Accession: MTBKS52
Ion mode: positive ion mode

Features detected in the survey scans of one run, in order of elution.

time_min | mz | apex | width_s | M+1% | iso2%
5.34 | 156.966 | 1.4e1 | 2 | - | -
5.34 | 171.996 | 1.0e1 | 5 | - | -
5.35 | 130.009 | 8.1e0 | 4 | - | -
5.36 | 100.511 | 1.4e1 | 8 | - | -
5.36 | 147.974 | 3.0e0 | 3 | - | -
5.37 | 208.947 | 6.1e0 | 3 | - | -
5.38 | 185.117 | 1.0e1 | 2 | - | -
5.38 | 111.527 | 7.1e0 | 4 | - | -
5.38 | 160.972 | 3.0e0 | 7 | - | -
5.39 | 149.948 | 3.0e0 | 3 | - | -
5.39 | 223.143 | 3.0e0 | 2 | - | -
5.40 | 845.228 | 3.2e1 | 5 | - | -
5.40 | 142.964 | 3.0e0 | 3 | - | -
5.41 | 153.959 | 5.1e0 | 6 | - | -
5.41 | 139.021 | 4.1e0 | 3 | - | -
5.41 | 165.983 | 4.1e0 | 4 | - | -
5.44 | 195.923 | 3.0e0 | 5 | - | -
5.45 | 143.962 | 7.1e0 | 2 | - | -
5.45 | 208.939 | 4.1e0 | 4 | - | -
5.45 | 115.969 | 1.2e1 | 8 | - | -
5.45 | 303.900 | 4.1e0 | 4 | - | -
5.46 | 145.934 | 1.3e1 | 9 | - | -
5.46 | 112.958 | 9.1e0 | 4 | - | -
5.47 | 744.171 | 7.1e0 | 3 | - | -
5.47 | 100.017 | 4.1e0 | 8 | - | -
5.47 | 110.521 | 4.1e0 | 3 | - | -
5.48 | 177.059 | 1.0e1 | 4 | - | -
5.48 | 187.955 | 3.0e0 | 5 | - | -
5.49 | 199.984 | 6.1e0 | 2 | - | -
5.50 | 139.987 | 7.1e0 | 3 | - | -
5.50 | 735.307 | 5.1e0 | 4 | - | -
5.50 | 163.107 | 3.2e0 | 4 | - | -
5.50 | 510.160 | 3.0e0 | 5 | - | -
5.50 | 800.394 | 2.0e0 | 6 | - | -
5.50 | 551.223 | 4.5e0 | 6 | - | -
5.51 | 331.085 | 2.3e1 | 4 | - | -
5.51 | 110.019 | 1.4e1 | 4 | - | -
5.52 | 169.981 | 1.3e1 | 10 | - | -
5.52 | 145.931 | 1.2e1 | 5 | - | -
5.53 | 831.192 | 1.8e1 | 4 | - | -
5.53 | 759.222 | 1.6e1 | 4 | - | -
5.53 | 114.970 | 1.2e1 | 5 | - | -
5.53 | 100.016 | 4.1e0 | 3 | - | -
5.56 | 145.051 | 3.0e0 | 4 | - | -
5.57 | 137.965 | 4.1e0 | 4 | - | -
5.57 | 201.001 | 3.0e0 | 5 | - | -
5.58 | 111.521 | 6.1e0 | 5 | - | -
5.58 | 102.130 | 3.0e0 | 5 | - | -
5.59 | 158.011 | 1.9e1 | 3 | - | -
5.60 | 446.259 | 2.0e0 | 4 | - | -
5.61 | 140.956 | 4.1e0 | 3 | - | -
5.61 | 112.017 | 2.0e1 | 11 | - | -
5.61 | 115.963 | 9.6e0 | 4 | - | -
5.63 | 117.936 | 1.1e1 | 5 | - | -
5.63 | 102.129 | 3.0e0 | 3 | - | -
5.64 | 126.961 | 7.1e0 | 4 | - | -
5.64 | 101.506 | 4.1e0 | 4 | - | -
5.65 | 158.003 | 1.8e1 | 4 | - | -
5.65 | 139.027 | 5.1e0 | 6 | - | -
5.65 | 511.103 | 3.0e0 | 5 | - | -
5.65 | 114.070 | 2.0e0 | 5 | - | -
5.66 | 325.140 | 1.6e1 | 4 | - | -
5.67 | 100.512 | 1.2e1 | 4 | - | -
5.68 | 771.249 | 6.1e0 | 5 | - | -
5.69 | 115.969 | 1.4e1 | 8 | - | -
5.69 | 114.070 | 2.0e0 | 5 | - | -
5.70 | 111.517 | 7.1e0 | 4 | - | -
5.70 | 140.964 | 5.1e0 | 5 | - | -
5.70 | 815.167 | 2.0e0 | 4 | - | -
5.72 | 102.511 | 4.1e0 | 2 | - | -
5.72 | 112.525 | 4.1e0 | 3 | - | -
5.72 | 585.120 | 2.0e0 | 6 | - | -
5.72 | 673.061 | 9.1e0 | 3 | - | -
5.72 | 102.012 | 8.3e0 | 7 | - | -
5.72 | 178.068 | 3.0e0 | 4 | - | -
5.74 | 111.984 | 1.7e1 | 11 | - | -
5.74 | 184.992 | 8.1e0 | 7 | - | -
5.74 | 102.091 | 6.1e0 | 6 | - | -
5.75 | 100.508 | 1.1e1 | 7 | - | -
5.75 | 773.306 | 3.0e0 | 3 | - | -
5.77 | 111.521 | 5.4e0 | 4 | - | -
5.78 | 171.991 | 1.1e1 | 3 | - | -
5.78 | 236.939 | 7.1e0 | 7 | - | -
5.78 | 156.965 | 9.9e0 | 4 | - | -
5.79 | 158.004 | 1.4e1 | 4 | - | -
5.79 | 110.016 | 1.3e1 | 3 | - | -
5.80 | 745.189 | 2.4e1 | 2 | - | -
5.80 | 112.017 | 2.3e1 | 7 | - | -
5.81 | 155.978 | 4.1e0 | 4 | - | -
5.82 | 102.092 | 4.9e0 | 3 | - | -
5.82 | 124.962 | 4.1e0 | 5 | - | -
5.83 | 141.961 | 3.6e1 | 9 | - | -
5.86 | 250.995 | 1.2e1 | 4 | - | -
5.88 | 707.226 | 3.0e0 | 2 | - | -
5.89 | 102.096 | 5.1e0 | 9 | - | -
5.89 | 121.028 | 2.9e1 | 4 | - | -
5.89 | 169.973 | 1.1e1 | 3 | - | -
5.90 | 158.001 | 1.9e1 | 5 | - | -
5.93 | 113.013 | 4.1e0 | 7 | - | -
5.94 | 115.965 | 1.4e1 | 4 | - | -
5.97 | 687.209 | 1.2e1 | 4 | - | -
5.97 | 100.015 | 4.1e0 | 7 | - | -
5.98 | 102.016 | 5.5e0 | 3 | - | -
5.99 | 211.131 | 2.7e1 | 3 | - | -
6.00 | 139.996 | 5.6e0 | 4 | - | -
6.00 | 112.021 | 2.0e1 | 5 | - | -
6.00 | 149.953 | 5.1e0 | 3 | - | -
6.01 | 110.020 | 1.9e1 | 12 | - | -
6.01 | 171.988 | 1.3e1 | 6 | - | -
6.03 | 303.886 | 8.1e0 | 5 | - | -
6.03 | 613.325 | 8.1e0 | 5 | - | -
6.03 | 155.982 | 3.0e0 | 5 | - | -
6.04 | 819.417 | 1.4e1 | 4 | - | -
6.04 | 114.971 | 1.3e1 | 16 | - | -
6.05 | 890.328 | 1.6e1 | 4 | - | -
6.05 | 727.184 | 1.3e1 | 5 | - | -
6.05 | 139.023 | 5.1e0 | 6 | - | -
6.05 | 1468.894 | 3.0e0 | 3 | - | -
6.05 | 631.178 | 1.1e1 | 4 | - | -
6.05 | 129.954 | 3.0e0 | 4 | - | -
6.07 | 171.994 | 1.1e1 | 6 | - | -
6.08 | 113.017 | 3.0e0 | 3 | - | -
6.09 | 112.515 | 5.1e0 | 2 | - | -
6.10 | 159.968 | 1.5e1 | 11 | - | -
6.10 | 139.985 | 1.4e1 | 3 | - | -
6.10 | 124.966 | 2.0e0 | 5 | - | -
6.11 | 112.018 | 2.8e1 | 10 | - | -
6.11 | 141.961 | 3.7e1 | 18 | - | -
6.12 | 100.012 | 5.1e0 | 6 | - | -
6.13 | 629.134 | 2.4e1 | 5 | - | -
6.13 | 160.965 | 4.1e0 | 6 | - | -
6.13 | 127.973 | 3.0e0 | 3 | - | -
6.14 | 125.963 | 4.1e0 | 8 | - | -
6.15 | 111.985 | 1.9e1 | 7 | - | -
6.15 | 184.990 | 7.2e0 | 3 | - | -
6.15 | 130.014 | 7.1e0 | 4 | - | -
6.16 | 171.990 | 1.8e1 | 3 | - | -
6.16 | 570.352 | 4.1e0 | 4 | - | -
6.17 | 114.974 | 1.1e1 | 4 | - | -
6.19 | 208.941 | 4.1e0 | 2 | - | -
6.20 | 144.981 | 3.0e0 | 3 | - | -
6.21 | 113.014 | 9.0e0 | 3 | - | -
6.21 | 102.509 | 3.8e0 | 6 | - | -
6.22 | 100.511 | 1.1e1 | 15 | - | -
6.25 | 158.004 | 1.5e1 | 8 | - | -
6.25 | 101.504 | 3.5e0 | 5 | - | -
6.25 | 142.960 | 3.0e0 | 8 | - | -
6.26 | 102.030 | 6.1e0 | 6 | - | -
6.26 | 137.987 | 5.1e0 | 4 | - | -
6.26 | 1023.322 | 2.0e0 | 4 | - | -
6.27 | 156.983 | 1.3e1 | 3 | - | -
6.27 | 207.060 | 4.1e0 | 5 | - | -
6.27 | 149.021 | 4.1e0 | 4 | - | -
6.28 | 155.002 | 1.1e1 | 4 | - | -
6.29 | 428.167 | 5.1e0 | 5 | - | -
6.30 | 179.144 | 2.1e1 | 5 | - | -
6.30 | 714.290 | 1.8e1 | 4 | - | -
6.30 | 365.084 | 5.1e0 | 4 | - | -
6.31 | 283.239 | 1.2e1 | 4 | - | -
6.31 | 100.511 | 1.1e1 | 15 | - | -
6.32 | 112.019 | 2.5e1 | 9 | - | -
6.32 | 643.366 | 9.1e0 | 6 | - | -
6.33 | 481.327 | 3.7e1 | 3 | - | -
6.33 | 111.983 | 1.8e1 | 5 | - | -
6.33 | 154.983 | 1.3e1 | 4 | - | -
6.34 | 114.976 | 9.1e0 | 5 | - | -
6.34 | 439.124 | 6.1e0 | 4 | - | -
6.34 | 669.196 | 3.0e0 | 5 | - | -
6.36 | 241.890 | 1.2e1 | 4 | - | -
6.36 | 236.938 | 8.1e0 | 3 | - | -
6.38 | 130.013 | 1.2e1 | 4 | - | -
6.39 | 112.016 | 3.2e1 | 25 | - | -
6.39 | 172.000 | 1.5e1 | 7 | - | -
6.39 | 117.939 | 8.1e0 | 5 | - | -
6.40 | 111.985 | 2.6e1 | 3 | - | -
6.40 | 114.969 | 9.1e0 | 4 | - | -
6.40 | 147.966 | 6.1e0 | 3 | - | -
6.40 | 102.088 | 4.1e0 | 2 | - | -
6.41 | 171.155 | 3.0e0 | 5 | - | -
6.42 | 101.042 | 2.0e0 | 5 | - | -
6.43 | 139.021 | 5.1e0 | 4 | - | -
6.44 | 145.931 | 1.9e1 | 6 | - | -
6.44 | 100.508 | 1.3e1 | 4 | - | -
6.45 | 117.935 | 7.1e0 | 9 | - | -
6.45 | 243.888 | 3.0e0 | 5 | - | -
6.46 | 143.962 | 1.0e1 | 5 | - | -
6.46 | 149.954 | 8.1e0 | 7 | - | -
6.46 | 153.988 | 5.5e0 | 4 | - | -
6.47 | 117.959 | 1.6e1 | 4 | - | -
6.48 | 151.948 | 3.0e0 | 7 | - | -
6.49 | 100.510 | 1.1e1 | 4 | - | -
6.50 | 115.969 | 1.6e1 | 17 | - | -
6.51 | 113.020 | 7.1e0 | 5 | - | -
6.53 | 392.304 | 3.0e0 | 4 | - | -
6.54 | 102.032 | 7.1e0 | 6 | - | -
6.56 | 112.520 | 8.1e0 | 5 | - | -
6.57 | 109.528 | 3.0e0 | 5 | - | -
6.58 | 142.964 | 5.1e0 | 2 | - | -
6.58 | 131.972 | 3.0e0 | 6 | - | -
6.59 | 158.007 | 2.0e1 | 16 | - | -
